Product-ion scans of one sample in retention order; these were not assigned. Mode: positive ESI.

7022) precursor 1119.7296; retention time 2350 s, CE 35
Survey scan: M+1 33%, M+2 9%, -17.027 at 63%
MZ	int
1100.725	100
691.726	56
990.572	54
513.103	52
1061.812	39
910.620	29
863.908	29
654.537	27
957.277	27
911.589	22
1047.512	20
1092.681	19
835.338	16

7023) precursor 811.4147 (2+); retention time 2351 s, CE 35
MZ	int
736.632	100
680.574	39
737.468	27
679.830	24
788.177	17
1164.583	16
1165.515	11
666.614	10
723.117	8
793.478	8
1065.491	7
801.742	7
1222.669	7
1221.579	6

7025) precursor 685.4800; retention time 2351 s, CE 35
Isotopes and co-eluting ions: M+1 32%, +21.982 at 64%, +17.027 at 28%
MZ	int
573.436	100
667.390	64
317.329	20
587.651	15
372.930	12
610.255	10
539.210	9
261.280	9
403.056	7
260.195	6
331.120	6
491.176	6
621.625	6
473.505	6

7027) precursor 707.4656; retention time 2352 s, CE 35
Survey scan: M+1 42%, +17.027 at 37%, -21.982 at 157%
MZ	int
595.495	100
613.489	6
521.468	4
577.518	3

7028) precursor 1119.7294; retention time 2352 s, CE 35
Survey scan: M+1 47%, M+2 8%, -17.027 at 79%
MZ	int
812.852	100
807.672	66
1046.786	56
896.569	55
1076.801	54
601.371	49
1088.061	48
1006.194	46
976.610	43
962.693	39
1075.504	36
451.499	34
1020.354	26
610.540	18

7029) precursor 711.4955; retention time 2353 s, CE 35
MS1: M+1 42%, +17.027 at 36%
MZ	int
599.522	100
581.493	3

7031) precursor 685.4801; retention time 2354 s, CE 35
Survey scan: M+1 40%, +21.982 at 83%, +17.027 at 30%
MZ	int
573.473	100
285.296	27
587.496	21
317.307	17
667.109	14
335.326	13
556.952	9
483.386	7
481.137	6
499.735	6
526.791	6
625.336	4
641.363	4
429.490	3

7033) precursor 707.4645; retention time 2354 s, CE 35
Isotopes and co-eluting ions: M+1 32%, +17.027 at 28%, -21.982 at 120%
MZ	int
595.482	100
613.505	5

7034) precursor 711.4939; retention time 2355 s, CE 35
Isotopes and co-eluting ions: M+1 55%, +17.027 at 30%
MZ	int
599.492	100
598.273	5
693.230	4

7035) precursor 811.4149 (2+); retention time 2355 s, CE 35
MZ	int
736.655	100
680.101	49
737.489	27
788.171	18
722.742	14
1164.554	14
666.157	13
1165.566	12
680.978	11
794.048	8
801.968	8
1222.564	7
793.135	7
1166.621	7

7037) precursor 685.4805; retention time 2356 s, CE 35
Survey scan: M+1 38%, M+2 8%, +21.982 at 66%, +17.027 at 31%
MZ	int
573.420	100
317.339	44
587.213	24
667.047	22
407.293	19
405.056	18
291.171	15
653.664	15
431.386	14
571.505	10
585.258	9
530.439	8
414.759	8
635.137	8

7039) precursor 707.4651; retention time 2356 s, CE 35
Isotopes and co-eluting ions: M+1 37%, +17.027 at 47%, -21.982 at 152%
MZ	int
595.477	100
613.560	8
609.396	4
577.568	4

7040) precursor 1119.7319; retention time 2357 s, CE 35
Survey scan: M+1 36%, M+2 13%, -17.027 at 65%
MZ	int
962.685	100
832.348	57
1075.696	54
836.995	54
1061.855	26
1091.570	23
764.432	20
525.138	12
910.736	9
887.839	8

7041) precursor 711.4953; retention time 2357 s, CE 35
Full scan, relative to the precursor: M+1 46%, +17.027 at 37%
MZ	int
599.446	100

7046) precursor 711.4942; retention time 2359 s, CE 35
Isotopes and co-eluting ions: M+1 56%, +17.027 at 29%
MZ	int
599.449	100

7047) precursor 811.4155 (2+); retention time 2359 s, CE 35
MZ	int
736.710	100
680.203	52
737.468	33
788.409	18
1165.562	17
680.964	14
722.831	13
666.661	10
1164.530	10
727.887	8
793.578	8
1222.691	6
1221.805	5
1066.564	5

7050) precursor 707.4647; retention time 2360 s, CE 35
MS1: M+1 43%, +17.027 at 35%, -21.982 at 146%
MZ	int
595.408	100
613.495	6
577.604	5
689.045	3

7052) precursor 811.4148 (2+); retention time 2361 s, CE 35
MZ	int
736.637	100
680.102	49
1164.542	16
737.523	15
788.565	12
1165.518	10
787.820	8
680.967	8
722.380	7
793.193	7
1065.483	7
723.093	7
665.803	6
802.033	6

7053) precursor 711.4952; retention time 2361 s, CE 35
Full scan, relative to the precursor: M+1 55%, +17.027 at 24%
MZ	int
599.400	100
581.650	4
613.339	3

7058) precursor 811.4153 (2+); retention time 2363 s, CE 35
MZ	int
736.612	100
680.096	51
737.478	22
788.574	15
722.675	14
1164.526	14
1165.552	12
680.883	9
787.795	8
666.552	8
1065.472	7
1221.576	6
801.811	6
1222.637	6

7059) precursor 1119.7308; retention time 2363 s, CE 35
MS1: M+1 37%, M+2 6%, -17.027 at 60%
MZ	int
828.238	100
484.821	69
1073.673	64
810.925	54
948.735	31
649.567	29
1076.752	28
1061.794	26
1008.874	26
737.488	23
935.619	20
623.568	12
680.227	9

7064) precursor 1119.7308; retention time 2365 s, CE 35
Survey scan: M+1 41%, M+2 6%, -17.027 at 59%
MZ	int
750.276	100
1005.879	65
957.910	61
990.234	50
1087.813	45
910.394	39
1010.097	24
863.739	18
777.484	17
877.404	15
754.403	13
871.320	12
639.641	11

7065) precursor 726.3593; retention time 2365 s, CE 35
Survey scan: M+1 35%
MZ	int
613.323	100
627.411	49
685.576	43
640.602	43
371.192	41
708.280	37
487.264	37
541.277	36
470.217	35
466.301	32
584.618	30
319.309	26
680.299	25
481.301	25

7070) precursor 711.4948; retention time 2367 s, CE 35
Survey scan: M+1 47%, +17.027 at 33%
MZ	int
599.584	100
598.896	24
613.509	7
693.013	4

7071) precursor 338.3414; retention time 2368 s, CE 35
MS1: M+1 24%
MZ	int
321.255	100
303.327	72
254.238	6
163.100	6
240.209	6
212.244	6
226.189	6
282.333	6
268.206	5
135.161	5
177.169	4
170.175	3
109.141	3

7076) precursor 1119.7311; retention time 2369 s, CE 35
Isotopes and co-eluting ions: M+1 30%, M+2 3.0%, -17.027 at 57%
MZ	int
1101.696	100
1071.631	60
793.559	57
963.126	52
910.105	46
485.322	33
880.968	19

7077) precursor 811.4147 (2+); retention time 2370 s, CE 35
MZ	int
736.632	100
680.094	46
737.488	21
1164.522	15
788.536	14
722.645	13
1165.584	11
787.797	10
680.986	9
793.613	9
1221.663	8
666.594	7
1065.496	6
665.769	6

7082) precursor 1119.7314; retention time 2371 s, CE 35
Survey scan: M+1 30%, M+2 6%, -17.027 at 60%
MZ	int
1091.559	100
1008.355	69
530.208	45
915.348	41
890.500	37
657.445	36
465.132	32
1102.266	31
963.833	28
857.522	27
1059.404	23
833.467	22
1009.199	16
488.384	8

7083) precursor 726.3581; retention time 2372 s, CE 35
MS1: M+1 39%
MZ	int
613.544	100
614.613	70
469.351	65
627.509	51
470.268	42
319.254	42
707.722	37
445.238	34
708.818	31
716.949	29
612.604	23
628.875	22
567.390	19
487.112	17

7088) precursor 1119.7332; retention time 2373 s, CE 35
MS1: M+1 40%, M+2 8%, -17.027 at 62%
MZ	int
1091.730	100
962.536	52
1075.857	49
906.536	48
763.414	46
1087.185	23
777.581	22
535.490	21
770.830	14
863.305	10
892.653	9

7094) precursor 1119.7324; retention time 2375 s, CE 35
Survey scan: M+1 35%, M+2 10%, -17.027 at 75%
MZ	int
1101.427	100
995.227	53
1008.614	48
866.787	40
790.993	36
735.591	34
780.880	34
1073.904	34
920.481	28
652.121	27
979.116	27
988.246	25
777.460	20
833.709	16

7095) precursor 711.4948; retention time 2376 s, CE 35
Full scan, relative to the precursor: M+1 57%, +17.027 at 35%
MZ	int
599.642	100
599.034	23
693.518	7

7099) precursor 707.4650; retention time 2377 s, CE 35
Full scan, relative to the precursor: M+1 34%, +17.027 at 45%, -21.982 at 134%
MZ	int
595.455	100
609.451	7
521.523	5
689.619	5
613.453	4
539.459	3

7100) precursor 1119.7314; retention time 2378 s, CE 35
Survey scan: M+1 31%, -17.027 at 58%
MZ	int
811.182	100
857.512	70
979.500	53
1061.691	42
1089.628	41
1087.505	38
737.901	36
405.081	35
700.924	33
1005.461	30
1006.408	29
796.267	26
1008.299	23
769.494	23

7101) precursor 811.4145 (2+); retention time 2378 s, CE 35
MZ	int
736.624	100
680.167	49
737.424	32
788.233	18
722.701	14
1164.597	14
1165.585	13
680.969	12
666.479	11
794.007	8
1222.511	7
1065.385	7
1066.484	6
665.753	6

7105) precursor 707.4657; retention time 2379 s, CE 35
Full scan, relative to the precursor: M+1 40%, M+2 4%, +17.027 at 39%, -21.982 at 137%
MZ	int
595.510	100
613.530	5
577.383	5
675.502	3
559.637	3

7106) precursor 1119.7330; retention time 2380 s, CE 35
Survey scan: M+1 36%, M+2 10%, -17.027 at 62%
MZ	int
829.555	100
1092.519	88
796.599	42
556.567	33
821.923	32
800.565	30
1075.623	25
781.548	25
676.016	23
680.377	21
479.169	19
930.809	19
695.877	18
841.722	18

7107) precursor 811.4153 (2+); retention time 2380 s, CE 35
MZ	int
736.670	100
680.449	47
737.510	25
1165.503	19
679.846	17
788.645	14
1164.525	11
787.996	10
666.519	9
722.758	9
793.202	8
665.861	6
1065.488	6
1222.747	6

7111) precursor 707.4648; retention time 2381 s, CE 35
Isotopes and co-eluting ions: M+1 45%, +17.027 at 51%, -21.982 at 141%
MZ	int
595.521	100
613.432	5
577.541	4
689.375	4

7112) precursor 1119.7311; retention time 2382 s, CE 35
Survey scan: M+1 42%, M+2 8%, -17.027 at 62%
MZ	int
914.674	100
974.810	92
928.228	62
1101.855	51
1059.594	50
1073.180	36
1044.300	33
957.326	32
1090.997	31
1034.654	20
1092.794	20
911.423	17
737.928	9
870.392	6

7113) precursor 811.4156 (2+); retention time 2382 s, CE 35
MZ	int
736.611	100
680.098	49
737.440	17
1164.581	14
788.558	14
1165.573	13
666.100	11
787.887	9
680.982	8
722.367	8
723.035	7
801.698	6
794.130	6
1221.533	6

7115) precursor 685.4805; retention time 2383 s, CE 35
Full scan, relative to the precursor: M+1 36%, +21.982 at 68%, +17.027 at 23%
MZ	int
573.551	100
587.233	91
317.209	87
667.463	61
335.161	36
663.338	32
587.870	31
649.087	26
405.193	22
639.365	19
572.003	19
299.208	18
591.444	14
243.292	14

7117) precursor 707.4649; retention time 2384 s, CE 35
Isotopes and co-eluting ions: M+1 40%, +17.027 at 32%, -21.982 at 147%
MZ	int
595.521	100
577.528	4
613.588	4

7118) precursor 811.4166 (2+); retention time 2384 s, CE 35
MZ	int
737.012	100
736.311	99
680.073	74
788.133	30
1164.492	29
666.074	22
1165.582	20
722.605	16
680.984	14
793.563	12
1065.502	12
1221.617	11
801.708	10
727.701	10

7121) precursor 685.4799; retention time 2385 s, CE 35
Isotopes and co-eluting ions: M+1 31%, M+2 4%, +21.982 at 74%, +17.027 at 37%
MZ	int
573.270	100
587.520	23
667.250	23
349.186	16
405.161	15
482.488	10
309.336	10
328.967	10
293.294	10
340.960	9
604.382	9
507.504	9
386.104	7
446.208	7

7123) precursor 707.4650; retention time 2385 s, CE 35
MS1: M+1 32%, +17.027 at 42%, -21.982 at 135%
MZ	int
595.564	100
594.944	9
613.562	8
609.396	5
689.383	5
573.295	4
675.269	3

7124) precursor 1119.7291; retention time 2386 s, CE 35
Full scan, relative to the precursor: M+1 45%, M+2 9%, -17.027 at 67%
MZ	int
1090.565	100
649.033	64
910.620	62
925.362	57
1091.443	46
957.406	43
371.934	38
1061.968	35
1093.137	31
440.955	29
915.376	27
1008.762	25
1075.927	20
932.865	14

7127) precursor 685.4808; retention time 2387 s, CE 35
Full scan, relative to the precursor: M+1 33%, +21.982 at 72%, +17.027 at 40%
MZ	int
573.396	100
317.285	34
405.350	21
261.190	12
611.430	11
430.342	11
628.495	8
653.575	7
271.935	7
591.670	7
669.253	6
499.164	5
351.404	5
429.232	5

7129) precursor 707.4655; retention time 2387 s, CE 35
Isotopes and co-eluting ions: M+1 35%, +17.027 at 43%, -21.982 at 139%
MZ	int
595.469	100
539.616	4

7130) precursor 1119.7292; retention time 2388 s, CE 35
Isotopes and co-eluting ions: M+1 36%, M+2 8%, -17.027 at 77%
MZ	int
907.655	100
837.565	46
640.463	42
1008.943	38
1078.891	34
957.041	34
529.060	26
890.511	24
1101.230	20
896.821	20
1075.850	18
834.340	17

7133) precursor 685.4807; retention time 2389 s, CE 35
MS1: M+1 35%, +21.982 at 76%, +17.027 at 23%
MZ	int
573.547	100
587.275	28
317.351	14
373.301	11
667.510	7
639.221	7
511.884	6
501.357	5
473.351	5
583.133	5
399.094	4
605.628	3
434.271	3

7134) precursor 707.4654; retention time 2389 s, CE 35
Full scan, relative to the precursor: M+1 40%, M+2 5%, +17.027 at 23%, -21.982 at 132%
MZ	int
595.534	100
613.518	10
577.561	4
521.547	3
609.389	3

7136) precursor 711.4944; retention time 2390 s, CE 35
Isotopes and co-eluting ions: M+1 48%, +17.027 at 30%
MZ	int
599.493	100
598.839	8
693.253	5

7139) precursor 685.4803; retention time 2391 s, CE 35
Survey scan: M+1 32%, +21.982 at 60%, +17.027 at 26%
MZ	int
573.496	100
429.094	77
667.137	76
626.401	48
472.389	41
450.235	34
609.644	31
317.136	28
373.209	28
518.253	27
335.354	23
603.563	15
423.335	15
500.339	15

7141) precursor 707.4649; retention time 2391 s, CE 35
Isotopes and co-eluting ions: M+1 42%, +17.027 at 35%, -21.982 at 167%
MZ	int
595.566	100
594.934	7
613.511	5
469.419	4
521.583	3
539.530	3
609.360	3

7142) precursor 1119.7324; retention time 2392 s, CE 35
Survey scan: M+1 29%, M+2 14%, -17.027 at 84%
MZ	int
1101.572	100
1055.638	78
1023.831	46
416.336	38
1092.934	35
962.031	34
877.512	34
1008.551	34
1013.339	32
763.526	31
1083.312	30
485.592	25
817.827	21
476.287	20

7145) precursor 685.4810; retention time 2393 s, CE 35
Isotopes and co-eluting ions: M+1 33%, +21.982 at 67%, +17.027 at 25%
MZ	int
573.189	100
587.464	37
426.184	23
331.035	20
469.301	20
485.055	19
317.356	18
605.575	15
420.194	14
667.586	14
471.174	12
549.047	11
668.589	11
293.331	10

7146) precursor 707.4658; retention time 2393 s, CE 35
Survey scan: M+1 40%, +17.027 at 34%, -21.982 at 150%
MZ	int
595.534	100
613.558	6
573.557	5
559.547	5
521.533	4
609.520	4

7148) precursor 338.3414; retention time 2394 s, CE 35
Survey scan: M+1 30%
MZ	int
321.253	100
303.320	68
254.223	7
268.312	6
212.202	5
282.329	5

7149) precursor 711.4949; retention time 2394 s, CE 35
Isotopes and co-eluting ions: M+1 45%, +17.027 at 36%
MZ	int
599.503	100

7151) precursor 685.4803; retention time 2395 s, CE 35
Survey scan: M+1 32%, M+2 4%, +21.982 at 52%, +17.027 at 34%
MZ	int
573.310	100
667.395	45
405.264	43
654.218	21
296.184	20
341.356	19
587.286	19
373.243	17
557.038	15
465.381	14
541.142	13
531.385	13
639.080	12
377.195	11

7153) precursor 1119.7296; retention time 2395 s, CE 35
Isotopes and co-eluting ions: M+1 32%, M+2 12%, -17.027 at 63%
MZ	int
560.909	100
1055.227	74
834.897	66
837.515	64
447.221	41
577.260	39
977.740	36
581.182	36
939.164	32
946.741	23
423.171	11
881.303	9
827.711	8

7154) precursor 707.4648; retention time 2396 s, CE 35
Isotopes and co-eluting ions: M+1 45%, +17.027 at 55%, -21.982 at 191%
MZ	int
595.464	100
613.388	5
609.390	3

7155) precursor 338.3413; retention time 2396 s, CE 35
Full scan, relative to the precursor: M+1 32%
MZ	int
321.221	100
303.311	80
254.263	8
240.246	7
149.184	7
268.273	6
226.245	5
177.221	5
212.264	5
282.198	4
142.120	3
137.139	3
205.179	3

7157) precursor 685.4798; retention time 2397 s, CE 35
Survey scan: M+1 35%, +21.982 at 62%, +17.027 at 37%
MZ	int
667.270	100
573.813	89
573.174	70
639.429	68
587.387	63
317.052	43
275.344	35
415.282	35
216.277	27
431.253	26
653.165	26
577.280	21
638.455	21
369.216	20

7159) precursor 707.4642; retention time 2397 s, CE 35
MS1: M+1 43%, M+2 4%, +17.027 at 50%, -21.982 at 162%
MZ	int
595.563	100
613.629	6
689.316	4

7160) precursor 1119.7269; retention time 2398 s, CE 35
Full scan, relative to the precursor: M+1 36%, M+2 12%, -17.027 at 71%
MZ	int
914.744	100
990.669	85
962.637	83
734.646	80
920.489	73
957.371	45
497.288	39
1007.534	36
722.758	30
1091.680	21

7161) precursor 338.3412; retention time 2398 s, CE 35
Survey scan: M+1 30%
MZ	int
321.231	100
240.292	7
254.182	7
226.271	6
268.290	6
135.138	5
212.212	5
282.276	4
156.145	3
170.155	3
219.170	3

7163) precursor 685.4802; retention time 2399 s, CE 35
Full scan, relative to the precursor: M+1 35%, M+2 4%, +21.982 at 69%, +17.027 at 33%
MZ	int
573.352	100
587.462	47
317.384	37
422.839	22
486.520	21
341.147	21
524.016	19
405.329	17
413.222	17
667.433	12
643.261	12
342.048	11
601.584	10
532.115	10

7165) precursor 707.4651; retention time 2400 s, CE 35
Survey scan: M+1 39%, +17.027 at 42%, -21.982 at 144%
MZ	int
595.435	100
521.535	4

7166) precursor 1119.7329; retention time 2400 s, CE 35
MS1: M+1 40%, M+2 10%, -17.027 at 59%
MZ	int
1014.843	100
1091.647	77
667.793	75
606.494	47
563.428	38
763.655	38
957.119	34
722.395	33
682.577	29
810.722	26
877.342	24
431.471	22
809.752	21
782.414	20

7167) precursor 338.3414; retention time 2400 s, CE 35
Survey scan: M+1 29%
MZ	int
321.226	100
303.350	64
240.252	6
212.188	5
198.208	5
282.292	5
268.294	5
163.206	5

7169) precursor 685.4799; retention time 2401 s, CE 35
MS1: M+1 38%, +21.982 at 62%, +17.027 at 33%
MZ	int
573.412	100
317.189	29
667.363	15
418.724	13
423.290	11
440.898	9
626.396	9
405.338	8
591.249	7
392.029	7
523.795	6
517.611	5
221.251	5
641.674	5

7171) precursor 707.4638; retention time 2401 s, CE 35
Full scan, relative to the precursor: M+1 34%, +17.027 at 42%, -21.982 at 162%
MZ	int
595.500	100
613.566	4
577.461	4
689.356	4

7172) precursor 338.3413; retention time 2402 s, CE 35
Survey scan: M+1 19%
MZ	int
321.252	100
303.343	71
240.259	7
268.221	7
149.166	6
254.321	6
226.232	5
198.219	5
163.210	5
282.307	5
184.172	4
177.230	4
205.175	4
137.150	3

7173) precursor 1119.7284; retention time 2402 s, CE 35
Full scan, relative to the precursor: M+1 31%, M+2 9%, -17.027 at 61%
MZ	int
763.399	100
776.979	82
1056.452	79
1030.188	72
1091.237	70
1053.778	60
877.693	55
1033.899	46
529.085	45
978.954	39
495.242	34
905.469	31
1075.662	15

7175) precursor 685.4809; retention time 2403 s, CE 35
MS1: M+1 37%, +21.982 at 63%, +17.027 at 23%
MZ	int
573.617	100
667.364	44
587.316	33
373.153	18
605.474	17
582.842	15
653.364	15
626.559	14
545.271	14
407.171	12
261.294	11
317.248	10
336.338	10
415.339	8

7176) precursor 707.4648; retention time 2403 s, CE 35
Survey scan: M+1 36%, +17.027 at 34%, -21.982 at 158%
MZ	int
595.432	100
521.434	4
613.658	4

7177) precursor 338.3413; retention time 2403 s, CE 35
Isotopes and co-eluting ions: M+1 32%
MZ	int
321.231	100
303.349	73
254.307	8
268.211	6
149.155	6
282.293	5
163.190	5
226.227	5
177.139	5
170.117	3

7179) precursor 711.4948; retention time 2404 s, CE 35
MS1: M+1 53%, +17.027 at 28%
MZ	int
599.485	100
613.363	6

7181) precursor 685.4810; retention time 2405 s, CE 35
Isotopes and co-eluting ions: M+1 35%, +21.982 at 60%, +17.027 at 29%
MZ	int
573.313	100
317.189	41
429.104	32
587.362	22
373.297	17
397.427	12
667.227	11
366.963	11
363.253	10
487.208	10
528.064	9
626.131	8
333.364	8
499.300	7

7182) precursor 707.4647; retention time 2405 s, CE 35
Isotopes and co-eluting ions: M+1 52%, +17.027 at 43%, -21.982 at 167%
MZ	int
595.463	100
613.461	7
689.541	6
577.611	3

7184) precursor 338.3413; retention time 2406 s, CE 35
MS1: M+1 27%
MZ	int
321.270	100
303.300	65
254.270	7
282.252	5
226.267	5
233.238	3

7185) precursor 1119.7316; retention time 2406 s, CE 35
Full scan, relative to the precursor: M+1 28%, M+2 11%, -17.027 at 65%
MZ	int
438.095	100
1101.114	78
1061.587	67
930.997	63
880.409	55
1088.273	45
909.371	35
1091.614	33
878.537	31
720.361	28
894.739	27
602.159	21
1073.939	19
829.490	18

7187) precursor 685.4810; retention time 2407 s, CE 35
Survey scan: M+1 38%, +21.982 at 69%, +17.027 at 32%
MZ	int
573.432	100
605.313	75
472.514	67
587.311	42
653.083	36
404.995	33
226.758	32
658.306	27
667.539	26
422.507	19
201.068	18
403.389	17
598.420	17
440.055	16

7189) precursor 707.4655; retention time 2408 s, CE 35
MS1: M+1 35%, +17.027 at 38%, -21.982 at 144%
MZ	int
595.419	100
613.667	5
577.688	4

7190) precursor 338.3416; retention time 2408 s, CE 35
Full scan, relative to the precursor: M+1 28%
MZ	int
321.222	100
303.313	68
268.296	6
226.245	6
282.246	5
163.187	4
191.182	4
177.222	4
198.243	4
125.125	3
205.172	3
184.235	3

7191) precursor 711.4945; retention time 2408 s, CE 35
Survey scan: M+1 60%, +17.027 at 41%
MZ	int
599.572	100
598.904	11

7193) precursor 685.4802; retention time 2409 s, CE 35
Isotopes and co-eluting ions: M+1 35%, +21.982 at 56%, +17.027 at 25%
MZ	int
573.255	100
587.570	52
348.928	18
423.185	17
373.195	15
261.261	14
472.455	13
317.358	12
359.395	12
291.253	9
554.794	9
595.338	7
405.273	7
611.620	6

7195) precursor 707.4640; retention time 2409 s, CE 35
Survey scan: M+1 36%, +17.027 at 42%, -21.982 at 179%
MZ	int
595.427	100
613.474	5
521.543	4
689.585	3

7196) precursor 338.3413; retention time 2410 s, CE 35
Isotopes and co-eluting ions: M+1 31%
MZ	int
321.254	100
303.329	78
163.183	6
268.284	6
226.168	6
212.132	6
135.135	6
198.227	6
184.129	6
177.201	5
282.290	3

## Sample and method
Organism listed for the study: Brassica oleracea var. capitata
Mass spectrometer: LTQ-FT (Thermo Fisher Scientific)
Run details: tissue: leaf; organism: Brassica oleracea var. capitata; cultivar: Hatukoi
Project: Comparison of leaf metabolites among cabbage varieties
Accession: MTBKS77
